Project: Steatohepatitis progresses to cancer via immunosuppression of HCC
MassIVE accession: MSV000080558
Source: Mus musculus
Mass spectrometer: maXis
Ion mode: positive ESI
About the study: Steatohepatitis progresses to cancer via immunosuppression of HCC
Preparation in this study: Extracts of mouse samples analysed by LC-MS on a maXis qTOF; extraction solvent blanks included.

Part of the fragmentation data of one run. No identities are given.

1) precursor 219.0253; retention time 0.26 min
1) 80.948(74)
2) 82.946(329)
3) 84.083(56)
4) 90.976(249)
5) 91.979(44)
6) 102.092(59)
7) 104.108(89)
8) 130.906(89)
9) 149.989(234)
10) 151.948(65)
11) 151.999(80)
12) 159.054(68)
13) 169.028(50)
14) 177.061(53)
15) 186.155(125)
16) 203.043(65)
17) 219.027(999)

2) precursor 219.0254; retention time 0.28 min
1) 84.084(123)
2) 87.979(115)
3) 97.028(123)
4) 116.072(115)
5) 129.004(119)
6) 143.019(123)
7) 145.050(111)
8) 148.093(104)
9) 158.092(115)
10) 162.048(130)
11) 174.028(119)
12) 175.000(108)
13) 177.064(405)
14) 190.040(149)
15) 201.086(108)
16) 201.119(145)
17) 209.149(130)
18) 219.023(999)

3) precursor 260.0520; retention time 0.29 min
1) 85.031(48)
2) 86.097(48)
3) 100.075(50)
4) 113.857(39)
5) 124.037(41)
6) 128.076(39)
7) 141.100(38)
8) 148.058(43)
9) 170.045(44)
10) 203.066(42)
11) 215.141(41)
12) 216.125(49)
13) 219.033(38)
14) 228.068(39)
15) 232.067(53)
16) 244.017(46)
17) 258.158(61)
18) 260.052(999)

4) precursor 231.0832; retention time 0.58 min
1) 83.050(156)
2) 86.097(237)
3) 100.056(121)
4) 100.078(207)
5) 122.056(126)
6) 125.044(156)
7) 126.052(131)
8) 132.097(459)
9) 140.033(161)
10) 143.946(96)
11) 147.111(121)
12) 153.041(136)
13) 172.094(121)
14) 185.096(106)
15) 196.050(131)
16) 215.134(101)
17) 222.982(131)
18) 231.084(999)

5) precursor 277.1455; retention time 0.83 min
1) 86.097(576)
2) 111.044(391)
3) 118.085(456)
4) 127.000(369)
5) 133.034(391)
6) 144.103(782)
7) 150.057(456)
8) 155.068(402)
9) 157.015(532)
10) 161.070(413)
11) 177.059(380)
12) 210.114(380)
13) 230.089(521)
14) 230.140(989)
15) 248.144(630)
16) 258.133(999)
17) 267.154(402)
18) 277.146(750)

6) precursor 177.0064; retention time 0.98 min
1) 84.960(205)
2) 98.975(85)
3) 119.049(154)
4) 130.020(98)
5) 131.002(90)
6) 132.977(102)
7) 132.996(107)
8) 134.040(111)
9) 134.993(124)
10) 141.058(149)
11) 149.013(90)
12) 150.010(115)
13) 155.044(90)
14) 158.992(111)
15) 159.104(85)
16) 160.075(999)
17) 167.028(205)
18) 177.008(307)

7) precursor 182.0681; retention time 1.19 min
1) 97.969(237)
2) 113.965(188)
3) 115.041(74)
4) 115.981(74)
5) 116.967(80)
6) 122.060(101)
7) 126.090(83)
8) 131.973(80)
9) 141.958(575)
10) 155.053(108)
11) 155.960(77)
12) 157.974(92)
13) 159.969(999)
14) 160.106(129)
15) 160.968(89)
16) 165.041(92)
17) 177.980(224)
18) 182.064(615)

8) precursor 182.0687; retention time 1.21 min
1) 89.943(88)
2) 97.969(424)
3) 113.967(186)
4) 115.980(88)
5) 131.974(392)
6) 137.043(82)
7) 139.984(100)
8) 141.958(560)
9) 142.960(91)
10) 155.061(94)
11) 159.968(999)
12) 165.049(141)
13) 165.101(112)
14) 165.120(94)
15) 165.967(88)
16) 166.045(85)
17) 167.041(106)
18) 177.979(268)

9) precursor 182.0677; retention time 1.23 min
1) 97.968(225)
2) 112.028(68)
3) 115.973(63)
4) 116.123(83)
5) 123.082(80)
6) 136.069(55)
7) 137.041(55)
8) 138.066(98)
9) 141.937(63)
10) 141.958(723)
11) 144.079(113)
12) 159.969(999)
13) 160.970(60)
14) 162.038(83)
15) 167.008(100)
16) 175.961(75)
17) 177.977(113)
18) 182.071(223)

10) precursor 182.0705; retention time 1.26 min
1) 95.976(102)
2) 96.049(111)
3) 97.968(319)
4) 112.026(119)
5) 113.965(459)
6) 122.040(135)
7) 125.058(160)
8) 136.079(160)
9) 141.956(692)
10) 147.098(123)
11) 149.993(176)
12) 157.970(143)
13) 159.970(999)
14) 160.967(209)
15) 163.018(102)
16) 165.020(131)
17) 172.956(102)
18) 177.975(176)

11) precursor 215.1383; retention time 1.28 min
1) 84.962(312)
2) 107.091(125)
3) 116.073(490)
4) 128.983(312)
5) 130.997(163)
6) 132.959(274)
7) 144.981(149)
8) 167.965(110)
9) 170.079(120)
10) 172.952(130)
11) 184.967(110)
12) 191.965(115)
13) 198.076(226)
14) 198.111(999)
15) 199.112(115)
16) 200.129(394)
17) 204.998(110)
18) 211.017(130)

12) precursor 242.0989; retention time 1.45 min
1) 110.026(87)
2) 117.052(87)
3) 127.050(854)
4) 128.061(109)
5) 146.016(79)
6) 166.078(71)
7) 168.033(87)
8) 173.986(96)
9) 181.057(109)
10) 187.127(109)
11) 190.022(101)
12) 196.050(85)
13) 198.079(115)
14) 205.035(104)
15) 231.083(128)
16) 232.129(82)
17) 239.065(74)
18) 242.097(999)

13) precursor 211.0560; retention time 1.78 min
1) 84.082(60)
2) 86.095(73)
3) 110.067(52)
4) 120.078(90)
5) 124.962(56)
6) 139.091(49)
7) 144.074(44)
8) 147.084(57)
9) 155.093(48)
10) 175.122(62)
11) 179.021(44)
12) 181.089(41)
13) 184.095(64)
14) 195.780(50)
15) 201.122(42)
16) 204.107(42)
17) 204.771(42)
18) 211.058(999)

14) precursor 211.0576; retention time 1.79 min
1) 84.080(91)
2) 85.030(54)
3) 120.080(124)
4) 121.063(49)
5) 144.044(99)
6) 156.079(52)
7) 165.060(65)
8) 165.105(56)
9) 167.076(135)
10) 175.120(51)
11) 185.039(78)
12) 189.103(56)
13) 190.038(54)
14) 193.045(81)
15) 193.080(51)
16) 195.132(57)
17) 204.122(51)
18) 211.056(999)

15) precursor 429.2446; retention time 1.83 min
1) 86.101(31)
2) 127.086(46)
3) 169.106(29)
4) 197.093(63)
5) 211.055(46)
6) 211.106(60)
7) 213.082(29)
8) 225.087(65)
9) 229.153(31)
10) 239.096(30)
11) 253.127(38)
12) 316.160(88)
13) 345.182(32)
14) 350.168(37)
15) 409.220(49)
16) 411.189(42)
17) 427.239(79)
18) 429.243(999)

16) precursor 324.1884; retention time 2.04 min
1) 86.097(519)
2) 116.072(658)
3) 129.104(790)
4) 136.109(651)
5) 150.058(465)
6) 181.096(666)
7) 181.130(542)
8) 182.075(581)
9) 183.150(627)
10) 211.137(751)
11) 212.140(581)
12) 213.123(713)
13) 229.153(999)
14) 236.147(534)
15) 296.197(991)
16) 297.198(496)
17) 307.167(565)
18) 322.173(550)

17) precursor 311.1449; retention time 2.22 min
1) 84.082(229)
2) 86.097(255)
3) 110.072(270)
4) 116.071(227)
5) 120.077(165)
6) 129.102(173)
7) 136.074(173)
8) 147.115(180)
9) 186.099(144)
10) 192.104(160)
11) 195.108(155)
12) 205.101(142)
13) 281.137(155)
14) 293.138(155)
15) 294.105(178)
16) 309.134(242)
17) 309.176(193)
18) 311.144(999)

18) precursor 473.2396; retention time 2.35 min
1) 86.098(129)
2) 168.079(149)
3) 169.133(306)
4) 197.126(431)
5) 203.103(122)
6) 253.148(162)
7) 259.107(647)
8) 260.107(168)
9) 264.165(125)
10) 279.127(295)
11) 358.178(761)
12) 359.179(273)
13) 360.188(208)
14) 470.744(151)
15) 471.183(140)
16) 471.230(236)
17) 471.282(275)
18) 473.239(999)

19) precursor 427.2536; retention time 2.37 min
1) 116.069(174)
2) 129.106(74)
3) 169.096(65)
4) 183.146(77)
5) 211.144(167)
6) 213.123(999)
7) 214.126(101)
8) 215.139(128)
9) 217.118(280)
10) 229.152(173)
11) 299.160(65)
12) 311.139(71)
13) 314.166(214)
14) 409.245(80)
15) 425.174(181)
16) 425.238(193)
17) 425.279(233)
18) 427.255(764)

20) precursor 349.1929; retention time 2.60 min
1) 110.071(568)
2) 120.083(467)
3) 121.040(489)
4) 163.082(510)
5) 171.111(560)
6) 181.094(999)
7) 197.133(496)
8) 234.120(805)
9) 234.155(554)
10) 237.080(467)
11) 285.182(661)
12) 287.141(489)
13) 311.098(467)
14) 313.181(690)
15) 331.180(453)
16) 332.199(525)
17) 341.854(568)
18) 347.223(575)

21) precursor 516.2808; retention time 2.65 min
1) 116.071(360)
2) 173.095(149)
3) 183.116(121)
4) 187.105(178)
5) 213.125(255)
6) 227.186(130)
7) 229.151(132)
8) 245.125(112)
9) 270.141(237)
10) 401.151(119)
11) 478.242(119)
12) 496.221(145)
13) 507.930(156)
14) 513.278(121)
15) 514.232(252)
16) 514.273(263)
17) 514.316(206)
18) 516.286(999)

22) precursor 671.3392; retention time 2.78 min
1) 116.069(205)
2) 136.076(165)
3) 166.083(140)
4) 184.108(150)
5) 249.122(144)
6) 277.151(177)
7) 376.183(383)
8) 377.186(189)
9) 395.196(171)
10) 405.213(273)
11) 439.189(155)
12) 457.112(132)
13) 507.236(150)
14) 668.295(142)
15) 669.275(153)
16) 669.327(165)
17) 669.396(157)
18) 671.344(999)

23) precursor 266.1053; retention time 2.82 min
1) 84.081(105)
2) 86.097(124)
3) 95.086(140)
4) 123.087(99)
5) 163.071(115)
6) 167.020(105)
7) 182.049(191)
8) 185.073(102)
9) 194.051(121)
10) 208.150(118)
11) 209.088(162)
12) 216.073(105)
13) 220.139(118)
14) 233.102(108)
15) 242.198(118)
16) 248.101(226)
17) 264.164(105)
18) 266.104(999)

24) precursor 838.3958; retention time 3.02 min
1) 120.080(97)
2) 184.069(90)
3) 201.088(216)
4) 202.080(472)
5) 273.118(185)
6) 279.170(132)
7) 288.119(165)
8) 369.136(115)
9) 375.179(104)
10) 402.164(158)
11) 455.198(96)
12) 473.191(96)
13) 539.256(93)
14) 542.223(138)
15) 560.231(90)
16) 561.237(91)
17) 707.295(134)
18) 838.394(999)

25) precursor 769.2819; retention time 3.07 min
1) 124.076(89)
2) 159.088(69)
3) 180.101(739)
4) 181.096(108)
5) 303.169(999)
6) 304.173(212)
7) 305.183(67)
8) 325.150(70)
9) 385.142(157)
10) 386.142(85)
11) 400.228(67)
12) 410.159(84)
13) 411.177(80)
14) 476.196(60)
15) 605.321(154)
16) 687.298(73)
17) 766.430(62)
18) 769.286(115)

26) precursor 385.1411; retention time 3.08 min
1) 116.070(213)
2) 124.076(89)
3) 126.055(92)
4) 180.102(691)
5) 181.103(93)
6) 213.123(31)
7) 245.129(89)
8) 273.124(100)
9) 303.169(999)
10) 304.173(186)
11) 383.206(41)

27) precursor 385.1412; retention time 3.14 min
1) 116.070(111)
2) 120.081(35)
3) 124.075(135)
4) 180.101(999)
5) 181.106(110)
6) 273.119(36)
7) 303.169(651)
8) 304.172(133)

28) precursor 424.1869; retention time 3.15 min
1) 120.080(52)
2) 124.074(151)
3) 164.070(39)
4) 180.101(635)
5) 181.104(72)
6) 183.112(61)
7) 196.135(47)
8) 259.142(38)
9) 279.177(50)
10) 303.168(999)
11) 304.170(119)
12) 359.127(67)
13) 371.247(52)
14) 377.138(94)
15) 381.240(41)
16) 422.202(44)
17) 422.240(39)
18) 424.183(107)

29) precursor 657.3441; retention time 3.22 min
1) 86.099(384)
2) 169.137(120)
3) 199.181(195)
4) 201.120(135)
5) 227.173(129)
6) 228.137(100)
7) 229.154(303)
8) 267.112(154)
9) 305.184(179)
10) 316.188(120)
11) 337.188(97)
12) 380.155(102)
13) 424.186(117)
14) 461.181(99)
15) 519.248(109)
16) 655.227(108)
17) 655.291(97)
18) 657.339(999)

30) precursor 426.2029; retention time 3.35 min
1) 120.082(90)
2) 121.101(97)
3) 129.100(46)
4) 171.117(56)
5) 180.102(999)
6) 181.106(149)
7) 209.130(53)
8) 211.144(83)
9) 252.185(52)
10) 271.205(57)
11) 305.186(422)
12) 335.234(56)
13) 353.249(240)
14) 371.258(239)
15) 372.261(77)
16) 389.269(130)
17) 424.187(115)
18) 426.201(50)
